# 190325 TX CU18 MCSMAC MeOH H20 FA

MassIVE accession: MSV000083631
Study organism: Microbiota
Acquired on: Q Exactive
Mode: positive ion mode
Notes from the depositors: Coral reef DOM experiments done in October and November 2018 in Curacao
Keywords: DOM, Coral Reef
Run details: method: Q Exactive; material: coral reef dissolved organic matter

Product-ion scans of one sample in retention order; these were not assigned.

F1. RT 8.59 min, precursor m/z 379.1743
{'379.1730' '1000', '301.1431' '286', '287.1273' '256', '347.1486' '238', '361.1638' '235', '241.1224' '233', '319.1538' '223', '329.1376' '218', '269.1168' '203', '259.1325' '198', '273.1481' '188', '199.1119' '183', '227.1068' '180', '283.1322' '174', '255.1376' '171', '329.1746' '161', '171.1167' '156', '333.1693' '155', '301.1795' '152', '213.1272' '152', '185.0962' '150', '157.1010' '148', '361.2010' '142', '315.1585' '141', '245.1170' '130', '287.1633' '129', '213.0914' '129', '217.1223' '126'}

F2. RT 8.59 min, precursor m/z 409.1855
{'409.1838' '1000', '377.1587' '332', '331.1538' '316', '271.1326' '298', '359.1484' '281', '299.1277' '268', '317.1386' '257', '285.1484' '218', '257.1169' '216', '391.1745' '211', '313.1431' '211', '243.1378' '204', '289.1433' '201', '229.1221' '197', '211.1121' '184', '349.1651' '184', '391.2181' '180', '303.1591' '179', '215.1065' '178', '345.1696' '170', '239.1079' '161', '225.1277' '159', '253.1233' '159', '173.0962' '158', '119.0857' '156', '123.0806' '155', '157.1009' '151', '331.1905' '151'}

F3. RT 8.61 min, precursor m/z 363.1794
{'363.1787' '1000', '345.1692' '393', '285.1483' '339', '303.1589' '318', '331.1540' '287', '317.1743' '265', '243.1379' '260', '257.1533' '257', '225.1275' '229', '271.1325' '219', '299.1638' '216', '313.1430' '216', '83.0497' '209', '229.1222' '191', '197.1327' '178', '267.1377' '176', '289.1433' '169', '257.1170' '165', '157.1013' '162', '171.1166' '162', '215.1070' '161', '303.1224' '161', '211.1122' '160', '119.0857' '159', '285.1122' '157', '271.1685' '154', '253.1226' '153', '243.1009' '151'}

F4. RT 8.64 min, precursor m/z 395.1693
{'395.1678' '1000', '257.1169' '236', '363.1432' '228', '229.1223' '224', '345.1698' '224', '317.1383' '220', '303.1227' '214', '317.1747' '214', '285.1120' '205', '271.1326' '196', '285.1482' '195', '215.1068' '188', '299.1640' '187', '377.1967' '183', '257.1533' '176', '335.1489' '169', '243.1378' '169', '243.1014' '167', '289.1436' '164', '275.1278' '164', '173.0961' '160', '363.1813' '160', '201.0909' '150', '171.1167' '148', '345.1323' '148', '187.1118' '143', '377.1585' '142', '299.1275' '139'}

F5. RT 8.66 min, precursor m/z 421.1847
{'421.1838' '1000', '389.1586' '163', '343.1538' '149', '283.1327' '133', '403.1734' '133', '361.1641' '123', '329.1384' '111', '297.1485' '109', '403.2130' '101', '301.1434' '100', '241.1222' '100', '315.1592' '100', '325.1430' '94', '269.1172' '92', '311.1276' '91', '269.1533' '87', '329.1750' '85', '107.0859' '85', '343.1911' '84', '371.1481' '84', '325.1799' '83', '357.1704' '82', '371.1860' '82', '109.0651' '82', '255.1380' '79', '375.1787' '77', '227.1074' '77', '119.0857' '75'}

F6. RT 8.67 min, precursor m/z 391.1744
{'391.1729' '1000', '317.1837' '234', '313.1432' '221', '359.1480' '214', '331.1537' '205', '271.1323' '169', '373.2004' '169', '359.1891' '154', '313.1797' '153', '253.1233' '147', '285.1484' '147', '373.1638' '146', '299.1276' '146', '341.1376' '136', '225.1274' '131', '281.1170' '130', '211.1120' '124', '267.1376' '123', '243.1377' '123', '239.1074' '120', '299.1640' '119', '345.1689' '118', '341.1750' '116', '331.1898' '116', '161.0960' '114', '123.0807' '111', '327.1587' '107', '295.1323' '106'}

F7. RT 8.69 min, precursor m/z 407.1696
{'407.1675' '1000', '329.1747' '160', '375.1431' '142', '389.1960' '130', '357.1699' '130', '329.1378' '124', '315.1589' '121', '241.1225' '117', '347.1484' '116', '315.1224' '115', '311.1642' '114', '375.1812' '113', '237.1282' '112', '269.1170' '112', '283.1327' '111', '255.1378' '110', '287.1274' '108', '269.1533' '108', '297.1483' '104', '301.1434' '103', '107.0859' '98', '227.1069' '96', '297.1120' '96', '255.1014' '95', '283.1688' '90', '347.1859' '86', '199.1119' '85', '265.1585' '84'}

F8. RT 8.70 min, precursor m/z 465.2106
{'433.1920' '1000', '387.1801' '959', '355.1534' '899', '415.1729' '883', '327.1590' '806', '369.1693' '782', '119.0857' '726', '309.1484' '705', '123.0805' '646', '373.1637' '646', '145.1012' '645', '107.0857' '639', '109.0651' '632', '447.1959' '632', '341.1746' '630', '133.1012' '618', '81.0705' '613', '93.0701' '608', '295.1327' '608', '135.0802' '607', '267.1377' '599', '105.0703' '593', '95.0859' '591', '95.0497' '577', '161.0961' '575', '397.1642' '570', '167.0703' '567', '253.1236' '553'}

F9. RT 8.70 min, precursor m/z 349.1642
{'349.1630' '1000', '331.1902' '331', '271.1326' '331', '229.1221' '289', '289.1432' '289', '331.1535' '275', '243.1377' '271', '257.1169' '252', '317.1388' '243', '215.1066' '212', '271.1687' '209', '303.1949' '195', '211.1119' '194', '123.0806' '192', '201.1273' '187', '299.1272' '186', '303.1588' '184', '285.1844' '180', '107.0857' '179', '257.1531' '179', '173.0959' '165', '119.0857' '160', '225.1273' '159', '201.0907' '159', '171.1167' '159', '187.1115' '159', '183.1166' '157', '159.1167' '157'}

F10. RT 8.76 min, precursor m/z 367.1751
{'367.1732' '1000', '289.1429' '525', '335.1485' '458', '229.1221' '428', '216.9816' '416', '307.1536' '355', '257.1168' '354', '215.1064' '345', '275.1272' '335', '317.1379' '297', '131.0855' '291', '243.1376' '286', '349.1640' '282', '271.1324' '276', '187.1116' '275', '247.1323' '261', '201.0909' '245', '201.1273' '241', '303.1222' '241', '261.1482' '241', '173.0961' '224', '233.1161' '223', '149.0963' '219', '107.0857' '219', '133.1012' '215', '159.1167' '207', '123.0807' '207', '349.2010' '200'}

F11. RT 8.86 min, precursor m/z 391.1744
{'391.1725' '1000', '359.1477' '193', '331.1535' '191', '313.1429' '172', '271.1322' '156', '285.1480' '151', '373.2010' '147', '373.1630' '138', '299.1270' '136', '253.1223' '135', '313.1794' '132', '341.1751' '107', '299.1635' '106', '211.1124' '104', '239.1067' '103', '359.1861' '102', '225.1274' '98', '267.1375' '98', '341.1371' '98', '109.0651' '97', '119.0856' '95', '157.1013' '94', '229.1221' '93', '183.1168' '93', '243.1382' '91', '239.1430' '89', '327.1586' '89', '331.1905' '89'}

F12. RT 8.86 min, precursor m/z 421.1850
{'421.1830' '1000', '389.1568' '141', '283.1323' '129', '343.1531' '123', '361.1643' '105', '329.1378' '98', '403.1727' '95', '343.1905' '95', '269.1166' '94', '95.0859' '90', '255.1383' '88', '311.1271' '88', '301.1431' '87', '241.1224' '86', '371.1479' '83', '315.1582' '83', '403.2130' '83', '297.1481' '81', '81.0705' '78', '269.1530' '75', '119.0858' '75', '311.1635' '71', '133.1011' '71', '109.0650' '70', '107.0859' '69', '371.1859' '67', '105.0701' '66', '159.0805' '66'}

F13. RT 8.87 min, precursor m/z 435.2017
{'435.2080' '1000', '357.1695' '157', '403.1766' '144', '417.1856' '141', '325.1429' '130', '297.1482' '119', '339.1589' '115', '375.1812' '111', '343.1544' '110', '385.1624' '109', '283.1324' '104', '315.1590' '99', '107.0859' '96', '119.0857' '89', '135.0804' '87', '255.1383' '86', '311.1638' '86', '241.1227' '83', '329.1747' '77', '269.1532' '77', '93.0703' '76', '269.1169' '75', '95.0496' '74', '133.1011' '74', '325.1801' '73', '213.1274' '73', '173.0962' '72', '215.1069' '71'}

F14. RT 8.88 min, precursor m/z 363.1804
{'363.1776' '1000', '313.1786' '425', '285.1472' '391', '345.1682' '379', '331.1531' '293', '267.1732' '278', '317.1734' '277', '295.1682' '276', '303.1578' '273', '271.1318' '267', '243.1369' '259', '257.1524' '252', '225.1276' '224', '299.1631' '224', '313.1422' '217', '229.1221' '213', '211.1120' '205', '345.2054' '203', '197.1326' '189', '257.1163' '188', '215.1068' '187', '157.1011' '183', '171.1167' '180', '119.0858' '179', '239.1432' '172', '243.1004' '169', '159.1169' '164', '107.0858' '163'}

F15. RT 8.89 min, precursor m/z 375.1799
{'375.1788' '1000', '297.1481' '222', '343.1542' '218', '357.1691' '207', '315.1586' '204', '255.1381' '181', '283.1327' '178', '269.1533' '157', '329.1741' '143', '325.1430' '134', '357.2065' '127', '237.1284' '119', '241.1225' '115', '301.1434' '111', '107.0858' '110', '119.0857' '105', '213.1274' '104', '105.0703' '101', '211.1124' '100', '297.1843' '99', '200.0806' '98', '315.1230' '97', '195.1171' '94', '209.1325' '94', '283.1685' '91', '297.1121' '90', '95.0860' '89', '161.0957' '89'}

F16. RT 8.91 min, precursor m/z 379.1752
{'379.1731' '1000', '301.1432' '296', '347.1486' '275', '287.1275' '254', '319.1538' '238', '241.1225' '237', '259.1327' '218', '329.1376' '207', '227.1068' '203', '361.1637' '200', '269.1169' '188', '301.1794' '188', '273.1483' '180', '329.1749' '177', '361.2010' '174', '255.1377' '173', '199.1120' '170', '245.1165' '161', '287.1637' '161', '213.1274' '160', '171.1166' '155', '347.1859' '154', '107.0859' '145', '157.1011' '144', '173.0960' '144', '269.1529' '143', '283.1324' '136', '231.1015' '135'}

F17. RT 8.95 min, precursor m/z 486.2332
{'437.1818' '1000', '486.2399' '879', '419.1653' '742', '359.1489' '721', '391.1752' '611', '451.1927' '563', '377.1596' '560', '387.1392' '503', '341.1381' '475', '345.1330' '467', '299.1274' '457', '331.1538' '445', '317.1385' '441', '271.1330' '438', '405.1501' '421', '327.1221' '398', '373.1629' '370', '313.1435' '349', '107.0860' '343', '135.0808' '339', '99.0445' '336', '303.1226' '335', '409.1874' '325', '181.0862' '324', '401.1519' '322', '189.0911' '322', '285.1119' '319', '95.0496' '315'}

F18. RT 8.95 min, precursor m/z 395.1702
{'395.1670' '1000', '377.2013' '437', '317.1743' '345', '345.1696' '323', '215.1067' '287', '363.1422' '286', '229.1221' '283', '257.1530' '278', '285.1479' '278', '257.1168' '276', '363.1805' '274', '317.1380' '274', '299.1636' '269', '119.0857' '265', '303.1223' '265', '243.1380' '237', '303.1588' '228', '147.0805' '224', '147.1168' '223', '285.1120' '222', '335.1855' '221', '271.1324' '218', '243.1015' '212', '107.0857' '202', '175.1117' '202', '327.1588' '200', '289.1431' '198', '217.1218' '197'}

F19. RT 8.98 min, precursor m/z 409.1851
{'409.1833' '1000', '377.1589' '288', '271.1328' '273', '331.1539' '264', '299.1278' '256', '317.1385' '225', '359.1484' '220', '257.1171' '195', '229.1221' '193', '123.0804' '186', '243.1376' '185', '285.1483' '177', '111.0807' '176', '331.1906' '170', '313.1431' '170', '349.1646' '167', '253.1230' '166', '391.1689' '163', '211.1121' '160', '289.1433' '156', '305.1745' '154', '107.0858' '152', '359.1860' '151', '119.0856' '149', '109.0651' '148', '239.1074' '144', '299.1640' '143', '345.1324' '142'}

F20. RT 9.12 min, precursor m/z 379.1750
{'379.1726' '1000', '301.1431' '272', '361.2008' '248', '347.1481' '248', '241.1223' '243', '287.1276' '213', '319.1539' '213', '329.1747' '213', '259.1326' '211', '301.1794' '206', '227.1070' '193', '329.1375' '183', '269.1168' '181', '361.1632' '179', '199.1116' '178', '287.1636' '178', '255.1375' '177', '213.1276' '175', '157.1012' '172', '344.1689' '171', '273.1484' '170', '107.0857' '169', '145.1012' '166', '347.1856' '165', '269.1530' '161', '173.0958' '156', '133.1012' '153', '171.1165' '151'}

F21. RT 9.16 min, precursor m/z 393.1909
{'393.1892' '1000', '361.1642' '369', '315.1589' '366', '319.1540' '346', '301.1434' '303', '255.1378' '282', '333.1694' '272', '319.1171' '266', '375.1798' '265', '343.1539' '264', '283.1327' '253', '241.1223' '246', '273.1483' '242', '347.1852' '206', '285.1849' '205', '297.1483' '198', '227.1071' '197', '269.1535' '185', '107.0859' '182', '119.0858' '182', '95.0861' '179', '213.1277' '176', '199.1117' '175', '157.1012' '171', '227.1427' '171', '287.1638' '164', '161.0961' '161', '171.1168' '159'}

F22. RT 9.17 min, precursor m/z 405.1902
{'405.1886' '1000', '327.1585' '215', '373.1641' '201', '345.1695' '163', '285.1481' '150', '387.1786' '145', '313.1432' '144', '267.1375' '141', '355.1531' '126', '387.2183' '123', '299.1637' '122', '253.1224' '112', '239.1436' '112', '295.1323' '111', '119.0858' '111', '225.1276' '103', '211.1117' '103', '107.0857' '101', '359.1846' '96', '133.1012' '95', '309.1476' '94', '243.1378' '94', '157.1010' '93', '281.1529' '93', '341.1742' '93', '355.1906' '93', '331.1533' '93', '313.1794' '88'}

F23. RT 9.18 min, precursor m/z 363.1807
{'363.1784' '1000', '285.1481' '354', '331.1536' '292', '345.1689' '282', '303.1589' '275', '271.1326' '245', '243.1379' '227', '313.1432' '214', '317.1744' '203', '257.1532' '201', '229.1221' '178', '225.1276' '170', '119.0857' '162', '107.0859' '159', '133.1011' '156', '267.1377' '156', '271.1686' '154', '183.1167' '154', '215.1069' '152', '187.1115' '148', '345.2061' '147', '157.1010' '146', '299.1633' '146', '253.1224' '144', '159.1166' '144', '257.1171' '144', '289.1430' '143', '171.1167' '141'}

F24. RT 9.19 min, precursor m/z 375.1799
{'375.1781' '1000', '297.1481' '215', '315.1584' '200', '343.1541' '189', '357.1685' '179', '283.1324' '157', '255.1380' '156', '269.1533' '152', '357.2061' '146', '325.1429' '128', '329.1740' '128', '119.0858' '121', '297.1843' '119', '237.1279' '117', '241.1225' '107', '199.1114' '105', '107.0859' '105', '95.0861' '102', '331.1878' '102', '209.1327' '100', '283.1682' '100', '227.1071' '99', '223.1129' '98', '133.1013' '95', '213.1275' '94', '301.1433' '93', '251.1434' '92', '121.1014' '91'}

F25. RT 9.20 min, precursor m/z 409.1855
{'409.1838' '1000', '187.0962' '440', '188.0998' '439', '377.1589' '250', '271.1325' '230', '331.1536' '228', '317.1385' '225', '299.1276' '214', '111.0443' '188', '285.1484' '176', '257.1169' '172', '243.1383' '171', '115.0756' '170', '359.1479' '166', '123.0806' '165', '107.0858' '164', '313.1430' '164', '331.1903' '164', '349.1645' '160', '229.1224' '154', '211.1125' '154', '391.1697' '153', '215.1072' '151', '313.1796' '148', '119.0857' '146', '299.1639' '145', '239.1070' '142', '111.0807' '140'}

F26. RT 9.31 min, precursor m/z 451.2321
{'451.2387' '1000', '419.1644' '616', '401.2014' '473', '107.0858' '471', '341.1748' '422', '109.0652' '405', '133.1012' '405', '135.0805' '397', '313.1429' '396', '119.0856' '385', '95.0861' '378', '341.1374' '376', '299.1274' '372', '105.0702' '370', '173.0960' '369', '373.1617' '368', '123.0805' '365', '355.1901' '359', '253.1232' '338', '93.0704' '333', '121.0650' '328', '359.1456' '326', '157.1012' '326', '313.1795' '324', '215.1068' '321', '145.1013' '320', '391.1711' '317', '121.1014' '312'}

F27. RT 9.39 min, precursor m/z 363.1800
{'363.1775' '1000', '285.1476' '440', '345.1676' '395', '285.1838' '376', '331.1531' '365', '303.1583' '318', '243.1378' '304', '83.0498' '277', '317.2103' '271', '267.1732' '268', '313.1423' '260', '225.1279' '249', '229.1222' '248', '119.0857' '248', '271.1319' '242', '313.1789' '236', '345.2056' '236', '157.1012' '235', '257.1527' '234', '107.0858' '233', '317.1734' '230', '183.1167' '211', '133.1012' '205', '271.1682' '198', '161.0959' '196', '93.0704' '196', '95.0860' '188', '201.1273' '187'}

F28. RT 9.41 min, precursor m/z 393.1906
{'393.1882' '1000', '315.1584' '418', '361.1636' '300', '255.1375' '298', '343.1532' '283', '301.1429' '279', '283.1322' '271', '333.1691' '266', '319.1536' '250', '241.1222' '232', '375.1790' '231', '273.1482' '199', '123.0806' '190', '297.1482' '187', '107.0859' '182', '269.1531' '180', '227.1068' '176', '269.1169' '173', '213.1271' '173', '287.1635' '169', '157.1012' '166', '199.1118' '163', '119.0858' '162', '159.1168' '159', '133.1012' '158', '95.0859' '158', '347.1851' '157', '287.1272' '157'}

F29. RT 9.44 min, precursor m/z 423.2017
{'423.1996' '1000', '391.1746' '292', '313.1431' '291', '345.1697' '277', '285.1482' '250', '373.1642' '247', '331.1539' '244', '271.1326' '227', '405.1891' '211', '327.1585' '204', '95.0860' '193', '107.0858' '190', '243.1377' '187', '135.0806' '181', '123.0805' '178', '93.0704' '176', '253.1231' '170', '119.0856' '168', '267.1380' '167', '229.1225' '167', '81.0705' '163', '211.1125' '159', '133.1012' '158', '171.1164' '156', '109.1015' '156', '299.1275' '155', '341.1380' '154', '225.1274' '153'}

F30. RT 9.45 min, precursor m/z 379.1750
{'379.1724' '1000', '301.1430' '254', '329.1742' '230', '301.1793' '230', '83.0497' '229', '361.2008' '228', '241.1222' '214', '259.1325' '208', '347.1480' '202', '319.1537' '201', '287.1276' '195', '347.1853' '191', '227.1069' '176', '269.1531' '168', '273.1481' '163', '199.1117' '163', '213.1270' '158', '171.1167' '156', '119.0857' '153', '177.0908' '152', '135.0804' '151', '287.1636' '149', '93.0703' '149', '255.1379' '149', '107.0858' '148', '283.1686' '147', '133.1011' '146', '269.1170' '146'}

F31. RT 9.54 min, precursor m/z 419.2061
{'419.2049' '1000', '387.1831' '147', '401.1925' '140', '341.1744' '138', '107.0858' '117', '309.1480' '111', '109.0651' '109', '281.1530' '108', '327.1594' '107', '95.0859' '106', '93.0704' '103', '81.0706' '101', '161.0962' '101', '135.0806' '101', '119.0857' '98', '359.1874' '98', '133.1012' '97', '145.1011' '93', '369.1695' '93', '313.1797' '91', '105.0701' '90', '121.1014' '88', '109.1015' '87', '157.1012' '87', '253.1231' '86', '225.1274' '83', '171.1167' '81', '323.1639' '81'}

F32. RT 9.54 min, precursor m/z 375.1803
{'375.1782' '1000', '245.0783' '294', '315.1590' '241', '343.1532' '238', '297.1484' '186', '357.1685' '175', '255.1378' '172', '161.0960' '170', '283.1328' '168', '119.0858' '166', '357.2060' '166', '297.1841' '150', '269.1533' '148', '241.1222' '134', '343.1907' '130', '325.1432' '125', '133.1011' '124', '223.1127' '122', '105.0702' '122', '195.1171' '122', '107.0858' '121', '315.1958' '120', '213.1275' '117', '237.1282' '116', '93.0703' '113', '227.1429' '111', '209.1324' '110', '157.1010' '109'}

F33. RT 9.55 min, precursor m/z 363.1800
{'363.1785' '1000', '285.1482' '316', '331.1540' '287', '303.1589' '281', '345.1692' '227', '243.1378' '227', '271.1329' '216', '257.1533' '195', '313.1798' '193', '285.1846' '193', '313.1430' '191', '331.1899' '190', '107.0859' '186', '225.1276' '181', '119.0856' '179', '229.1223' '175', '271.1689' '174', '345.2066' '166', '197.1325' '162', '109.1015' '159', '253.1221' '159', '299.1639' '156', '289.1434' '155', '317.1745' '154', '133.1011' '154', '95.0860' '150', '187.1115' '150', '211.1119' '149'}

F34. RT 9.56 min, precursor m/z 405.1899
{'329.1743' '1000', '347.1852' '832', '297.1483' '821', '107.0859' '820', '315.1588' '804', '375.1807' '772', '255.1378' '771', '311.1633' '717', '389.1968' '708', '269.1531' '688', '109.0651' '688', '357.1696' '667', '81.0705' '634', '213.1268' '620', '283.1324' '617', '119.0857' '605', '133.1014' '600', '95.0861' '592', '241.1225' '572', '121.1013' '562', '269.1168' '559', '173.0967' '558', '227.1067' '547', '157.1010' '547', '171.1165' '542', '199.1117' '537', '227.1426' '527', '105.0701' '526'}

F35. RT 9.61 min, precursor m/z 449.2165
{'417.1915' '1000', '339.1588' '789', '371.1852' '763', '357.1698' '755', '431.2010' '736', '93.0704' '709', '399.1760' '690', '119.0859' '687', '107.0859' '641', '109.0650' '609', '145.1012' '598', '81.0705' '596', '121.1013' '569', '135.0805' '563', '353.1741' '543', '297.1483' '542', '95.0860' '539', '157.1012' '528', '311.1640' '523', '105.0703' '518', '133.1012' '514', '311.1273' '505', '173.0960' '500', '161.0960' '496', '95.0495' '495', '159.0803' '484', '189.0912' '479', '123.0806' '478'}

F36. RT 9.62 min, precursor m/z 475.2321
{'475.2380' '1000', '95.0860' '186', '457.2192' '185', '107.0859' '175', '119.0857' '174', '133.1013' '171', '81.0704' '160', '93.0703' '158', '135.0804' '157', '145.1013' '151', '109.0650' '150', '123.0805' '144', '91.0547' '140', '109.1016' '138', '121.1015' '135', '161.0961' '131', '105.0702' '129', '443.2112' '124', '95.0497' '120', '121.0651' '115', '171.1170' '114', '397.2035' '114', '173.0962' '114', '149.0962' '112', '159.1167' '110', '99.0445' '108', '83.0496' '106', '175.1118' '106'}

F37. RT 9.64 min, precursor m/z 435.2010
{'435.1996' '1000', '239.0000' '212', '403.1742' '137', '325.1430' '119', '357.1696' '117', '297.1490' '114', '283.1335' '110', '343.1542' '105', '107.0858' '104', '95.0859' '102', '277.0159' '101', '264.0077' '97', '109.0652' '96', '123.0806' '96', '93.0704' '95', '135.0805' '95', '375.1804' '94', '255.1380' '93', '161.0962' '92', '81.0706' '92', '311.1642' '92', '133.1011' '86', '121.1016' '84', '91.0546' '84', '119.0857' '83', '145.1010' '82', '315.1587' '80', '403.1232' '80'}

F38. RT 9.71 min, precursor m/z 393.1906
{'393.1889' '1000', '315.1586' '305', '361.1640' '282', '255.1379' '269', '301.1432' '242', '343.1533' '238', '283.1328' '234', '333.1693' '220', '315.1958' '205', '107.0859' '202', '347.1852' '202', '213.1274' '195', '273.1487' '195', '343.1909' '192', '241.1226' '191', '287.1641' '183', '375.1792' '180', '95.0860' '176', '145.1012' '172', '259.1321' '172', '123.0806' '168', '119.0856' '164', '157.1013' '161', '199.1118' '159', '93.0704' '159', '171.1166' '157', '297.1487' '157', '121.1013' '157'}

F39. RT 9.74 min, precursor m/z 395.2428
{'147.1168' '1000', '181.1223' '905', '107.0858' '822', '202.9118' '816', '163.1117' '724', '95.0860' '547', '119.0857' '535', '121.1013' '518', '285.1848' '505', '165.1273' '492', '145.1012' '467', '81.0705' '465', '257.1535' '458', '299.2004' '447', '317.2116' '443', '345.1697' '439', '105.0701' '438', '285.1485' '422', '137.0961' '417', '109.1014' '416', '125.0962' '412', '149.0962' '411', '317.1748' '391', '303.1594' '379', '171.1016' '366', '363.1806' '357', '75.0003' '353', '93.0703' '350'}

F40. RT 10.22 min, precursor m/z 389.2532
{'357.1692' '1000', '95.0859' '958', '187.1116' '921', '107.0859' '914', '81.0705' '912', '121.1014' '910', '311.1641' '903', '109.1015' '873', '119.0857' '860', '371.2225' '854', '297.1484' '799', '371.1839' '775', '329.1745' '765', '223.1692' '757', '269.1534' '724', '187.1480' '690', '135.0805' '689', '145.1012' '667', '131.0856' '656', '91.0547' '656', '93.0703' '650', '105.0702' '631', '133.1011' '620', '157.1009' '620', '283.1689' '615', '159.1167' '581', '149.0961' '575', '339.1590' '566'}

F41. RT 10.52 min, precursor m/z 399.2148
{'399.2163' '1000', '364.1827' '489', '95.0860' '468', '81.0705' '325', '107.0858' '288', '119.0857' '288', '133.1010' '285', '109.1015' '283', '93.0703' '257', '135.0804' '237', '121.1013' '237', '105.0701' '228', '339.1944' '223', '123.0806' '215', '109.0650' '213', '145.1010' '207', '173.0959' '199', '95.0496' '197', '125.0962' '193', '91.0546' '191', '272.1363' '186', '161.0962' '180', '157.1011' '179', '381.2048' '176', '367.1913' '176', '147.0805' '169', '135.1166' '163', '147.1168' '159'}

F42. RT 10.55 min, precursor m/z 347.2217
{'347.2195' '1000', '315.1938' '810', '129.0546' '804', '95.0859' '652', '83.0497' '483', '81.0705' '482', '109.1014' '472', '287.1628' '443', '145.1011' '418', '297.1831' '413', '315.1573' '400', '269.1883' '397', '107.0858' '396', '119.0857' '389', '287.1989' '372', '159.1167' '364', '121.1013' '357', '227.1426' '355', '255.1729' '353', '133.1012' '333', '213.1274' '331', '269.1523' '328', '171.1167' '325', '93.0703' '324', '329.2099' '319', '111.0443' '313', '329.1726' '309', '105.0701' '307'}

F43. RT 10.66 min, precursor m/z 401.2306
{'401.2302' '1000', '177.0890' '121', '107.0858' '112', '81.0705' '110', '95.0860' '98', '119.0856' '89', '109.1014' '89', '341.2099' '88', '135.0804' '87', '93.0703' '81', '369.2057' '79', '105.0703' '79', '133.1012' '78', '196.1696' '75', '145.1011' '74', '121.1014' '72', '91.0546' '66', '369.1687' '65', '159.1168' '65', '383.2224' '64', '109.0652' '63', '171.1164' '62', '147.1167' '59', '149.0959' '59', '157.1012' '58', '187.1110' '57', '83.0497' '57', '123.0805' '55'}

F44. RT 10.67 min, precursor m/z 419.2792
{'209.1169' '1000', '181.1224' '960', '107.0858' '937', '95.0859' '899', '119.0857' '841', '121.1013' '817', '109.1014' '815', '133.1011' '749', '81.0705' '748', '135.0804' '740', '93.0704' '663', '145.1011' '657', '387.2213' '629', '299.2001' '623', '105.0702' '591', '109.0651' '576', '91.0546' '570', '171.1168' '567', '85.0653' '566', '401.2346' '555', '149.0959' '523', '123.0806' '522', '125.0962' '520', '341.2107' '490', '137.0959' '489', '159.1169' '488', '173.1324' '477', '147.1168' '468'}

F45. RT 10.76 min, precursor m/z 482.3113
{'482.3067' '1000', '117.0549' '955', '95.0860' '839', '433.2204' '806', '89.0602' '780', '107.0858' '748', '109.1016' '713', '121.1014' '628', '119.0857' '608', '93.0703' '604', '81.0704' '603', '133.1012' '596', '135.0806' '551', '133.0862' '502', '145.1012' '474', '163.1119' '474', '83.0862' '447', '91.0546' '443', '97.0651' '431', '109.0651' '430', '123.0805' '419', '149.0962' '416', '105.0700' '407', '135.1168' '398', '137.0962' '396', '147.1166' '394', '239.1463' '387', '111.0806' '385'}

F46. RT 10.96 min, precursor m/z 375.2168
{'375.2138' '1000', '315.1951' '597', '81.0705' '566', '95.0859' '488', '343.1901' '488', '119.0857' '451', '145.1012' '432', '297.1845' '424', '107.0859' '419', '157.1011' '401', '185.1324' '382', '133.1012' '373', '109.1014' '371', '93.0704' '366', '283.1688' '362', '171.1165' '340', '159.1167' '336', '121.1014' '331', '255.1738' '327', '137.0960' '308', '213.1274' '300', '211.1481' '300', '195.1169' '294', '135.0806' '292', '199.1481' '282', '227.1427' '278', '105.0703' '274', '161.0962' '271'}

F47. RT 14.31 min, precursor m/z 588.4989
{'93.0703' '1000', '185.1326' '959', '250.1788' '910', '233.1533' '814', '81.0706' '723', '236.1643' '705', '115.0756' '697', '201.1275' '695', '159.1170' '677', '95.0859' '673', '119.0857' '660', '218.1540' '621', '107.0857' '587', '110.0967' '567', '105.0700' '561', '136.1120' '556', '500.4465' '548', '150.1275' '515', '133.1012' '498', '145.1016' '494', '219.1383' '465', '91.0547' '461', '251.1601' '459', '121.1012' '420', '236.1282' '413', '175.1115' '405', '157.1007' '402', '83.0863' '395'}
